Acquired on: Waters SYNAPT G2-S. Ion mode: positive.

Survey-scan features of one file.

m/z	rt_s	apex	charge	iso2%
935.715	357	1.6e4	-	-
935.864	357	1.5e4	1	-
985.173	357	1.5e4	-	-
935.765	357	1.4e4	-	-
892.109	357	9.5e3	-	-
1038.353	357	8.9e3	3	-
1041.018	357	8.8e3	-	-
1170.646	362	6.1e4	-	-
1169.583	362	5.2e4	-	-
1170.960	362	4.6e4	-	-
1040.679	363	7.3e4	-	-
1168.949	363	4.7e4	-	-
1039.843	363	3.7e4	-	-
1098.493	363	2.6e4	-	-
1038.846	363	2.2e4	-	-
1167.396	363	1.7e4	-	-
982.274	364	2.8e4	-	-
1181.957	365	3.4e4	-	-
982.063	365	3.2e4	-	-
1101.970	366	6.7e4	-	-
1100.296	366	6.0e4	-	-
1112.137	366	4.2e4	-	-
1168.412	366	2.9e4	-	-
1050.521	367	5.5e4	-	-
1181.711	367	4.3e4	-	-
1181.893	367	3.8e4	-	-
1112.371	367	3.5e4	-	-
1050.355	367	2.0e4	-	-
1050.856	367	1.3e4	-	-
1050.462	368	4.0e4	-	-
1037.018	368	3.5e4	-	-
1111.194	368	9.9e3	-	-
1170.202	369	3.7e4	-	-
1040.450	369	3.5e4	-	-
1167.536	369	2.8e4	-	-
1112.492	369	2.8e4	-	-
1112.429	370	7.3e4	-	-
1169.951	370	3.2e4	-	-
995.495	373	2.4e4	-	-
1112.317	373	2.3e4	-	-
1040.063	373	1.6e4	-	-
1170.769	373	1.6e4	-	-
995.543	374	4.1e4	-	-
1166.132	374	3.8e4	-	-
1097.780	374	2.9e4	-	-
985.856	374	1.2e4	-	-
1179.645	374	1.2e4	-	-
985.754	374	9.3e3	-	-
985.643	374	8.4e3	-	-
1112.197	376	2.7e4	-	-
1101.655	376	2.7e4	-	-
218.154	377	7.2e4	-	-
1040.513	377	2.1e4	-	-
1166.331	377	2.0e4	-	-
1040.628	377	1.7e4	-	-
1039.565	377	1.5e4	-	-
1039.803	377	1.3e4	-	-
202.123	377	1.1e4	-	-
1181.520	377	8.8e3	-	-
1170.387	378	2.3e4	-	-
1097.717	378	2.2e4	-	-
1100.490	378	1.4e4	-	-
1101.712	378	1.3e4	-	-
995.225	378	1.1e4	-	-
985.682	379	2.4e4	-	-
1036.901	379	1.7e4	-	-
1036.838	379	1.6e4	-	-
985.906	379	1.0e4	-	-
1040.403	380	1.2e4	-	-
1101.839	382	1.4e4	-	-
1100.946	382	1.1e4	-	-
1112.383	383	1.4e4	-	-
1101.121	384	1.9e4	-	-
1097.659	384	1.0e4	-	-
1169.518	385	3.3e4	-	-
1101.082	385	1.3e4	-	-
1182.082	385	1.1e4	-	-
1169.434	385	1.0e4	-	-
1181.653	385	9.8e3	-	-
1101.365	386	1.3e4	-	-
1170.325	387	1.8e4	-	-
1169.199	387	1.6e4	-	-
1170.013	387	1.5e4	-	-
1181.828	387	1.2e4	-	-
1181.959	389	2.0e4	-	-
1039.677	389	1.8e4	-	-
1181.702	389	1.1e4	-	-
1050.797	389	9.3e3	-	-
985.587	391	1.8e4	-	-
985.750	391	8.6e3	-	-
1100.590	392	1.3e4	-	-
1097.894	392	1.3e4	-	-
1036.906	393	1.3e4	-	-
1040.175	393	1.3e4	-	-
1181.655	393	8.4e3	-	-
1040.387	398	1.2e4	-	-
1101.316	399	1.6e4	-	-
1100.531	399	8.3e3	-	-
1170.196	401	1.3e4	-	-
1166.334	401	9.3e3	-	-
382.259	406	1.9e4	-	-
346.168	409	5.2e4	1	-
179.143	410	9.1e3	-	-
240.232	420	1.0e4	-	-
376.259	432	1.0e4	1	-
230.248	438	2.4e4	1	-
268.263	452	8.9e3	-	-
354.285	459	1.8e4	1	-
304.300	468	3.4e4	1	-
258.279	470	1.2e4	1	-
520.340	477	1.0e5	1	4
332.332	487	1.2e5	1	2
365.136	487	1.8e4	1	3
399.251	490	2.3e4	-	-
421.232	490	2.0e4	1	-
489.209	491	1.2e4	1	-
644.458	491	1.0e4	1	8
496.340	492	6.8e4	-	-
335.126	492	2.2e4	-	-
351.099	492	1.4e4	-	-
600.432	492	1.2e4	1	6
473.308	492	1.0e4	1	4
517.335	493	1.6e4	1	-
495.353	493	8.8e3	-	-
556.406	493	8.5e3	1	8
332.331	494	5.5e5	1	2
240.269	494	9.9e3	1	-
402.358	495	2.0e4	1	-
284.331	499	6.6e4	1	2
522.355	499	1.4e4	1	-
482.361	502	1.9e4	1	-
326.378	504	2.8e4	1	-
360.363	510	2.3e4	1	-
360.363	518	1.0e5	1	3
430.389	521	2.0e4	1	4
556.442	525	1.3e4	1	-
512.415	526	1.5e4	1	7
468.389	526	1.3e4	1	-
363.310	527	2.1e4	1	-
407.336	527	1.6e4	1	-
297.240	527	9.0e3	1	-
269.099	531	2.0e4	1	-
550.628	537	1.7e4	-	-
388.393	541	1.0e4	1	-
770.562	557	9.3e3	1	9
584.473	557	8.4e3	1	-
726.536	558	1.1e4	1	11
540.447	558	8.4e3	1	-
682.510	560	1.2e4	1	10
391.342	560	1.0e4	-	-
638.484	560	9.5e3	1	10
413.266	599	4.7e4	1	3
429.240	599	4.6e4	1	-
393.298	599	1.7e4	-	-
522.596	606	9.1e3	1	9
441.297	631	1.3e4	1	4
457.271	631	1.1e4	1	10
870.651	638	8.3e3	1	14
826.624	641	1.0e4	1	14
509.323	643	5.0e4	1	12
493.350	643	2.6e4	1	6
327.253	643	1.4e4	1	-
488.395	643	1.0e4	1	-
782.598	647	1.1e4	1	15
738.572	649	9.6e3	1	12
593.418	682	8.8e3	1	17
663.454	687	1.0e4	1	11
701.409	687	8.8e3	1	19
537.355	700	1.0e5	1	11
521.381	700	3.6e4	1	6
516.425	700	2.7e4	1	4
355.284	700	1.5e4	1	-
550.628	782	1.9e4	1	8
565.386	783	8.8e3	1	9
230.890	786	4.3e4	-	-
141.959	786	1.2e4	1	11
248.863	786	1.1e4	-	-
113.964	786	1.0e4	1	-
1101.597	793	3.1e4	-	-
1101.776	793	2.2e4	-	-
1097.659	793	1.9e4	-	-
1101.718	793	1.8e4	-	-
1100.311	793	1.8e4	1	-
1100.422	793	1.7e4	-	-
1097.774	793	1.6e4	-	-
1166.324	793	1.6e4	-	-
1101.838	793	1.3e4	-	-
1169.446	793	1.2e4	1	-
1170.147	793	1.2e4	-	-
1170.393	793	9.3e3	-	-
1100.604	793	8.6e3	-	-
985.803	794	1.4e4	-	-
985.746	794	9.9e3	-	-
984.854	794	8.5e3	-	-
